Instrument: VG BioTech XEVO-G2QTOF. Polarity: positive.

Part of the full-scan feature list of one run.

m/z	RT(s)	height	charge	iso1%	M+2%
137.096	245	1.9e2	-	-	-
504.261	245	1.8e2	-	-	-
209.154	247	4.4e2	-	-	-
503.250	247	2.6e2	-	-	-
753.326	247	2.2e2	-	-	-
207.061	247	1.8e2	-	-	-
635.121	247	1.5e2	-	-	-
756.339	247	1.5e2	-	-	-
591.386	247	1.5e2	-	-	-
209.116	247	1.4e2	-	-	-
235.134	247	1.2e2	-	-	-
251.126	248	3.8e2	-	-	-
633.135	248	3.0e2	-	-	-
934.251	248	2.0e2	-	-	-
233.118	248	5.3e2	-	-	-
611.153	248	2.8e2	-	-	-
933.272	248	2.5e2	-	-	-
163.114	248	1.8e2	-	-	-
163.040	248	1.8e2	-	-	-
133.099	248	1.7e2	-	-	-
190.956	248	1.7e2	-	-	-
486.236	248	1.6e2	-	-	-
606.282	249	4.3e2	-	-	-
141.092	249	1.7e2	-	-	-
610.289	249	1.5e2	-	-	-
624.286	250	5.4e2	-	-	-
154.989	250	1.6e2	-	-	-
169.980	250	2.2e2	-	-	-
224.166	250	1.7e2	-	-	-
181.120	250	1.5e2	-	-	-
171.147	250	1.3e2	-	-	-
821.308	250	1.3e2	-	-	-
419.191	251	2.6e2	-	-	-
209.157	251	2.4e2	-	-	-
614.142	251	2.2e2	-	-	-
85.028	252	2.0e2	-	-	-
255.087	252	1.6e2	-	-	-
1242.240	253	3.4e2	1	92	-
503.246	253	3.3e2	-	-	-
129.053	253	2.9e2	-	-	-
649.082	253	1.6e2	-	-	-
625.188	253	4.2e2	-	-	-
127.039	253	1.4e2	-	-	-
317.065	255	5.1e2	-	-	-
195.065	255	2.5e2	-	-	-
145.050	255	1.2e2	-	-	-
177.054	256	4.9e2	-	-	-
590.279	256	3.0e2	-	-	-
423.285	256	2.9e2	-	-	-
343.115	256	1.9e2	-	-	-
373.141	256	1.6e2	-	-	-
441.298	256	5.3e2	-	-	-
621.375	256	2.5e2	-	-	-
695.290	256	2.0e2	-	-	-
405.139	256	1.8e2	-	-	-
858.391	256	1.6e2	-	-	-
182.986	256	1.6e2	-	-	-
594.300	256	1.5e2	-	-	-
950.266	257	5.2e2	-	-	-
949.283	257	4.4e2	-	-	-
211.169	257	2.7e2	-	-	-
374.218	257	2.1e2	-	-	-
423.301	257	1.7e2	-	-	-
373.127	257	1.7e2	-	-	-
179.109	257	1.6e2	-	-	-
609.277	257	2.6e2	-	-	-
810.351	257	1.6e2	-	-	-
155.104	257	1.3e2	-	-	-
139.075	258	5.2e2	-	-	-
167.069	258	3.4e2	-	-	-
406.201	258	2.2e2	-	-	-
193.158	258	2.1e2	-	-	-
185.081	258	4.5e2	-	-	-
841.352	258	3.7e2	-	-	-
842.363	258	3.6e2	-	-	-
163.038	258	3.2e2	-	-	-
210.156	258	3.2e2	-	-	-
151.110	258	3.1e2	-	-	-
858.374	258	2.9e2	-	-	-
128.951	258	2.7e2	-	-	-
127.036	258	1.4e2	-	-	-
963.276	259	4.2e2	-	-	-
151.115	259	2.3e2	-	-	-
420.690	259	1.9e2	-	-	-
141.093	259	1.9e2	-	-	-
181.123	259	1.8e2	-	-	-
339.105	259	1.7e2	-	-	-
737.322	259	1.5e2	-	-	-
606.272	259	3.1e2	-	-	-
453.265	259	3.0e2	-	-	-
485.260	259	2.7e2	-	-	-
112.016	259	2.3e2	-	-	-
396.671	259	2.0e2	-	-	-
225.152	259	1.8e2	-	-	-
341.138	259	1.6e2	-	-	-
589.198	259	1.5e2	-	-	-
624.280	260	4.6e2	-	-	-
485.253	260	3.1e2	-	-	-
169.977	260	2.4e2	-	-	-
753.325	260	2.1e2	-	-	-
399.179	260	1.7e2	-	-	-
739.343	260	2.2e2	-	-	-
841.331	260	1.9e2	-	-	-
963.293	260	1.5e2	-	-	-
964.281	260	1.5e2	-	-	-
565.204	260	1.3e2	-	-	-
179.140	260	2.0e2	-	-	-
475.215	260	3.7e2	-	-	-
130.965	260	3.2e2	-	-	-
186.956	260	2.5e2	-	-	-
171.994	260	1.4e2	-	-	-
404.185	261	4.7e2	-	-	-
503.256	261	1.5e2	-	-	-
405.127	261	5.0e2	-	-	-
441.299	261	3.5e2	-	-	-
197.119	261	2.0e2	-	-	-
123.081	261	1.9e2	-	-	-
469.255	261	5.1e2	-	-	-
487.268	261	3.5e2	-	-	-
441.292	261	2.9e2	-	-	-
143.036	261	2.1e2	-	-	-
405.277	261	1.9e2	-	-	-
451.246	261	1.5e2	-	-	-
416.265	262	5.5e2	-	-	-
567.222	262	5.1e2	-	-	-
327.234	262	3.5e2	-	-	-
409.167	262	3.4e2	-	-	-
192.151	262	3.3e2	-	-	-
423.292	262	3.3e2	-	-	-
987.486	262	3.0e2	-	-	-
173.132	262	2.4e2	-	-	-
187.093	262	2.0e2	-	-	-
149.131	262	1.9e2	-	-	-
603.340	262	1.6e2	-	-	-
205.072	262	1.5e2	-	-	-
567.230	264	4.0e2	-	-	-
207.136	264	2.0e2	-	-	-
182.985	264	1.3e2	-	-	-
141.091	264	3.4e2	-	-	-
285.186	264	3.2e2	-	-	-
267.176	264	2.7e2	-	-	-
224.169	264	2.2e2	-	-	-
609.291	264	2.0e2	-	-	-
339.117	264	1.9e2	-	-	-
587.242	264	1.6e2	-	-	-
283.164	264	1.6e2	-	-	-
535.245	264	1.4e2	-	-	-
257.190	265	4.8e2	-	-	-
626.322	265	1.9e2	-	-	-
199.059	265	1.8e2	-	-	-
435.153	265	4.4e2	2	45	-
435.163	265	3.6e2	-	-	-
130.008	265	3.4e2	-	-	-
287.186	265	2.7e2	-	-	-
143.040	265	2.1e2	-	-	-
154.990	265	1.6e2	-	-	-
107.085	265	1.2e2	-	-	-
375.238	266	3.4e2	-	-	-
608.290	266	2.9e2	-	-	-
102.011	266	1.5e2	-	-	-
111.019	266	4.3e2	-	-	-
345.238	266	1.5e2	-	-	-
1169.393	266	3.1e2	-	-	-
169.974	266	2.7e2	-	-	-
416.271	266	2.6e2	-	-	-
476.243	266	1.8e2	-	-	-
535.220	266	1.6e2	-	-	-
252.128	266	1.6e2	-	-	-
567.212	266	1.6e2	-	-	-
796.345	266	1.6e2	-	-	-
753.334	266	1.3e2	-	-	-
936.274	266	1.2e2	-	-	-
935.284	266	4.9e2	-	-	-
469.145	266	4.1e2	-	-	-
549.207	266	3.5e2	-	-	-
213.185	266	2.8e2	-	-	-
127.038	266	2.2e2	-	-	-
787.214	266	2.1e2	-	-	-
269.143	266	1.6e2	-	-	-
180.101	266	1.5e2	-	-	-
1007.350	266	1.3e2	-	-	-
606.268	267	4.1e2	-	-	-
476.254	267	2.7e2	-	-	-
451.252	267	2.2e2	-	-	-
1170.428	267	1.5e2	-	-	-
441.295	267	1.5e2	-	-	-
431.185	267	1.4e2	-	-	-
426.153	268	3.8e2	-	-	-
469.152	268	3.6e2	-	-	-
796.366	268	2.9e2	-	-	-
610.294	268	1.6e2	-	-	-
429.192	268	3.8e2	-	-	-
607.283	268	1.8e2	-	-	-
1007.332	268	1.6e2	-	-	-
593.296	269	5.6e2	-	-	-
186.955	269	1.7e2	-	-	-
339.101	269	1.5e2	-	-	-
154.988	269	1.3e2	-	-	-
449.108	269	3.5e2	-	-	-
851.295	269	3.1e2	-	-	-
149.044	269	2.6e2	-	-	-
130.005	269	2.2e2	-	-	-
550.225	269	2.1e2	-	-	-
184.985	269	1.6e2	-	-	-
135.082	269	1.4e2	-	-	-
192.144	270	4.1e2	-	-	-
812.350	270	2.3e2	-	-	-
173.130	270	2.2e2	-	-	-
711.273	270	5.0e2	-	-	-
533.225	270	2.5e2	-	-	-
812.376	270	1.9e2	-	-	-
211.134	270	1.6e2	-	-	-
141.087	270	1.6e2	-	-	-
737.328	271	4.4e2	-	-	-
469.141	271	4.1e2	-	-	-
595.159	271	4.0e2	-	-	-
215.106	271	3.0e2	-	-	-
558.290	271	2.5e2	-	-	-
191.106	271	1.6e2	-	-	-
181.123	271	1.5e2	-	-	-
459.229	271	1.5e2	-	-	-
109.100	272	3.5e2	-	-	-
125.095	272	1.6e2	-	-	-
102.012	272	1.6e2	-	-	-
142.122	272	1.6e2	-	-	-
176.153	272	1.6e2	-	-	-
741.340	272	1.5e2	-	-	-
205.117	272	1.3e2	-	-	-
418.282	273	2.8e2	-	-	-
163.041	273	2.2e2	-	-	-
585.223	273	1.4e2	-	-	-
755.332	274	2.8e2	-	-	-
163.109	274	2.5e2	-	-	-
568.227	274	2.3e2	-	-	-
365.140	274	2.0e2	-	-	-
195.139	274	3.2e2	-	-	-
425.307	274	3.2e2	-	-	-
407.298	274	2.5e2	-	-	-
607.264	274	2.3e2	-	-	-
476.248	274	1.4e2	-	-	-
167.069	275	4.6e2	-	-	-
753.323	275	4.1e2	-	-	-
550.217	275	3.8e2	-	-	-
810.347	275	3.1e2	-	-	-
595.172	275	2.2e2	-	-	-
584.236	275	1.7e2	-	-	-
369.118	275	1.5e2	-	-	-
269.133	276	2.4e2	-	-	-
153.128	276	2.4e2	-	-	-
195.064	276	1.5e2	-	-	-
611.162	276	1.3e2	-	-	-
565.209	276	2.7e2	-	-	-
433.237	276	2.3e2	-	-	-
125.057	276	2.2e2	-	-	-
433.222	276	1.8e2	-	-	-
430.201	277	2.8e2	1	39	-
217.122	277	2.4e2	-	-	-
128.948	277	2.4e2	-	-	-
413.179	277	2.2e2	-	-	-
208.116	277	2.0e2	-	-	-
467.245	277	1.5e2	-	-	-
423.256	278	3.6e2	-	-	-
272.638	278	3.3e2	-	-	-
283.172	278	2.4e2	-	-	-
197.113	278	1.4e2	-	-	-
128.951	279	3.1e2	-	-	-
207.066	279	2.6e2	-	-	-
605.366	279	1.6e2	-	-	-
311.232	281	2.0e2	-	-	-
253.143	281	4.8e2	-	-	-
143.069	281	3.1e2	-	-	-
469.251	282	2.8e2	1	49	-
110.019	282	2.4e2	-	-	-
568.230	282	2.2e2	-	-	-
185.078	282	1.9e2	-	-	-
435.252	282	5.1e2	-	-	-
453.253	282	2.5e2	-	-	-
325.114	282	1.7e2	-	-	-
267.178	282	1.3e2	-	-	-
427.323	283	2.7e2	-	-	-
239.175	283	2.5e2	-	-	-
720.310	283	2.2e2	-	-	-
139.073	283	1.9e2	-	-	-
147.117	283	1.5e2	-	-	-
249.149	283	1.4e2	-	-	-
183.143	283	1.4e2	-	-	-
469.268	284	2.8e2	-	-	-
125.094	284	2.6e2	-	-	-
165.125	284	2.5e2	-	-	-
423.203	285	1.3e2	-	-	-
495.157	286	5.1e2	-	-	-
487.269	286	2.8e2	-	-	-
593.307	286	2.3e2	-	-	-
593.282	286	1.8e2	-	-	-
151.076	286	3.2e2	-	-	-
723.351	286	2.8e2	-	-	-
141.090	286	2.0e2	-	-	-
451.245	286	1.6e2	-	-	-
488.263	286	1.3e2	-	-	-
123.080	288	3.3e2	-	-	-
151.072	288	3.3e2	-	-	-
125.059	288	2.7e2	-	-	-
459.310	289	4.9e2	-	-	-
205.068	289	4.4e2	-	-	-
187.058	289	4.2e2	-	-	-
130.968	289	2.0e2	-	-	-
574.271	289	1.9e2	-	-	-
987.477	290	4.7e2	-	-	-
299.163	290	4.1e2	-	-	-
177.057	290	3.3e2	-	-	-
299.235	290	2.4e2	-	-	-
125.097	290	1.9e2	-	-	-
626.294	290	1.8e2	-	-	-
123.117	290	1.4e2	-	-	-
545.233	290	1.3e2	-	-	-
219.133	290	1.3e2	-	-	-
143.104	290	1.3e2	-	-	-
442.301	290	4.7e2	-	-	-
440.196	290	3.8e2	-	-	-
574.288	290	3.4e2	-	-	-
309.222	290	3.0e2	-	-	-
406.277	290	2.9e2	-	-	-
211.132	290	2.9e2	-	-	-
625.302	290	2.5e2	-	-	-
567.240	290	2.3e2	-	-	-
169.975	290	2.2e2	-	-	-
604.350	291	4.0e2	-	-	-
621.358	291	3.5e2	-	-	-
502.257	291	3.0e2	-	-	-
130.962	291	2.6e2	-	-	-
537.247	292	3.4e2	-	-	-
137.095	292	3.0e2	-	-	-
588.258	292	2.1e2	-	-	-
740.358	292	1.9e2	-	-	-
133.102	293	4.0e2	-	-	-
481.205	293	3.8e2	-	-	-
112.017	293	3.0e2	-	-	-
339.095	293	1.5e2	-	-	-
421.197	293	1.5e2	-	-	-
590.274	294	5.7e2	1	53	-
585.238	294	4.0e2	-	-	-
163.036	294	1.8e2	-	-	-
547.211	297	4.2e2	-	-	-
547.195	297	3.0e2	-	-	-
425.156	297	2.8e2	-	-	-
329.251	297	2.6e2	-	-	-
594.313	297	2.1e2	-	-	-
569.229	297	3.4e2	-	-	-
565.205	297	3.3e2	-	-	-
449.228	297	2.4e2	-	-	-
130.004	297	1.9e2	-	-	-
425.314	297	1.7e2	-	-	-
794.364	298	4.3e2	-	-	-
793.352	298	3.0e2	-	-	-
609.280	298	2.8e2	-	-	-
839.323	298	2.7e2	-	-	-
603.342	298	1.6e2	-	-	-
453.262	299	5.2e2	1	33	-
239.177	299	2.2e2	-	-	-
185.080	299	2.0e2	-	-	-
424.309	299	1.5e2	-	-	-
109.025	299	1.3e2	-	-	-
721.331	300	4.9e2	-	-	-
125.096	300	3.8e2	-	-	-
471.277	300	2.9e2	-	-	-
251.181	300	2.6e2	-	-	-
455.286	300	2.4e2	-	-	-
367.119	300	2.1e2	-	-	-
167.069	300	2.0e2	-	-	-
722.343	300	1.8e2	-	-	-
123.078	300	1.8e2	-	-	-
145.049	302	2.5e2	-	-	-
109.029	302	2.3e2	-	-	-
169.047	302	1.9e2	-	-	-
457.301	302	1.8e2	-	-	-
723.359	302	1.6e2	-	-	-
155.107	302	1.5e2	-	-	-
755.341	304	3.2e2	-	-	-
583.225	304	2.8e2	-	-	-
199.986	304	1.3e2	-	-	-
422.202	305	2.1e2	-	-	-
719.342	305	2.1e2	-	-	-
404.181	305	2.0e2	-	-	-
433.238	305	1.9e2	-	-	-
719.325	305	1.7e2	-	-	-
439.278	305	1.4e2	-	-	-
147.929	305	1.3e2	-	-	-
407.262	305	5.1e2	-	-	-
569.241	305	4.5e2	-	-	-
574.287	305	2.7e2	-	-	-
575.291	305	2.3e2	-	-	-
249.149	305	1.6e2	-	-	-
471.285	305	1.5e2	-	-	-
592.283	306	2.8e2	-	-	-
574.279	306	4.6e2	-	-	-
381.138	306	4.5e2	-	-	-
740.328	306	1.7e2	-	-	-
512.206	306	1.3e2	-	-	-
608.283	307	4.1e2	-	-	-
339.104	307	2.9e2	-	-	-
